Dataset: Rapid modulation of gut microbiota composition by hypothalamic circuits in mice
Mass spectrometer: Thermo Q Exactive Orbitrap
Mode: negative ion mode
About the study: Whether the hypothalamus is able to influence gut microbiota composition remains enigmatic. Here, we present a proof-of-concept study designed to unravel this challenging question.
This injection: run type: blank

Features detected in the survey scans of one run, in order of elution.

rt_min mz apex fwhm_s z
1.82 183.0054 1.2e5 42 -
1.82 112.9910 1.1e5 65 -
1.82 152.9875 1.1e5 19 -
1.82 243.9680 1.0e5 23 -
1.82 200.9507 3.6e4 75 -
1.82 99.9630 2.9e4 29 -
1.82 90.0103 2.7e4 32 -
1.88 171.9480 1.4e5 45 -
1.88 162.8435 1.2e5 113 -
1.88 110.9003 1.0e5 120 -
1.88 172.9423 5.8e4 117 -
1.88 174.0028 3.0e4 39 -
1.93 90.9806 1.1e5 23 -
1.93 146.9841 4.1e4 52 -
1.93 123.0214 4.0e4 285 -
1.93 255.0096 3.9e4 23 -
1.93 150.0320 3.0e4 61 -
1.93 346.9781 2.5e4 29 -
2.04 183.0051 1.3e5 26 -
2.04 160.9366 2.7e4 39 -
2.04 131.0109 2.3e4 45 -
2.04 61.9751 1.9e4 26 -
2.09 137.0003 7.8e4 13 -
2.09 184.8950 4.9e4 107 -
2.09 233.9298 3.8e4 94 -
2.09 174.9649 2.4e4 42 -
2.09 113.9275 2.0e4 16 -
2.09 183.0120 1.7e4 32 -
2.15 189.8623 1.1e5 84 -
2.15 72.9432 6.4e4 117 -
2.15 282.9404 3.7e4 87 -
2.15 128.9955 3.6e4 71 -
2.15 177.9141 3.3e4 100 -
2.15 142.9251 3.3e4 19 -
2.15 194.9246 3.1e4 45 -
2.15 246.9271 3.0e4 71 -
2.15 278.8572 3.0e4 45 -
2.15 126.8822 2.9e4 61 -
2.15 112.9553 2.5e4 103 -
2.15 103.0410 2.4e4 39 -
2.20 161.0465 2.0e5 16 -
2.20 128.9609 1.5e5 130 -
2.20 150.8877 6.6e4 68 -
2.20 247.9886 3.0e4 19 -
2.20 264.8799 2.6e4 39 -
2.20 118.9340 2.6e4 87 -
2.20 193.0876 2.4e4 26 -
2.25 130.9585 1.7e5 116 -
2.25 140.9873 1.3e5 23 -
2.25 330.9187 1.3e5 81 1
2.25 203.9372 7.2e4 120 -
2.25 135.0325 6.4e4 58 -
2.25 146.9607 4.6e4 32 -
2.25 149.9892 3.6e4 32 -
2.25 229.9012 3.3e4 39 -
2.25 115.0413 3.0e4 26 -
2.25 166.8616 2.9e4 81 -
2.25 134.9771 2.6e4 29 -
2.25 234.8509 2.5e4 23 -
2.25 237.8612 2.4e4 52 -
2.25 84.0288 2.1e4 61 -
2.25 265.9114 2.0e4 42 -
2.31 173.0464 1.6e5 13 -
2.31 91.0274 1.4e5 52 -
2.31 142.9828 6.7e4 110 -
2.31 220.8989 5.0e4 120 -
2.31 202.9075 2.9e4 48 -
2.31 358.9378 2.8e4 55 -
2.31 90.9857 2.6e4 45 -
2.36 177.9069 1.1e5 81 -
2.36 102.0206 5.0e4 13 -
2.36 146.9734 4.1e4 88 -
2.36 195.8769 3.9e4 19 -
2.36 186.8925 3.6e4 117 -
2.36 232.8537 3.6e4 48 -
2.36 118.9938 3.5e4 169 -
2.36 96.9704 3.3e4 117 -
2.36 203.0567 3.3e4 94 -
2.36 252.9418 2.7e4 23 -
2.36 154.8819 2.4e4 23 -
2.36 182.9683 2.2e4 58 -
2.36 273.8904 2.1e4 26 -
2.41 119.0184 1.7e5 13 -
2.41 97.9660 8.3e4 74 -
2.41 267.8474 6.3e4 81 -
2.41 181.9005 3.0e4 39 -
2.41 119.9499 2.8e4 26 -
2.41 187.0986 2.8e4 84 -
2.41 344.9797 2.5e4 32 -
2.41 159.9662 1.9e4 29 -
2.47 219.8460 1.4e5 123 -
2.47 191.8594 9.5e4 65 -
2.47 159.8463 6.9e4 94 -
2.47 213.9379 5.0e4 120 -
2.47 166.8363 4.7e4 36 -
2.47 211.9140 4.6e4 120 -
2.47 168.0313 3.7e4 68 -
2.47 193.8800 3.5e4 61 -
2.47 178.8437 3.5e4 65 -
2.47 91.0164 3.1e4 23 -
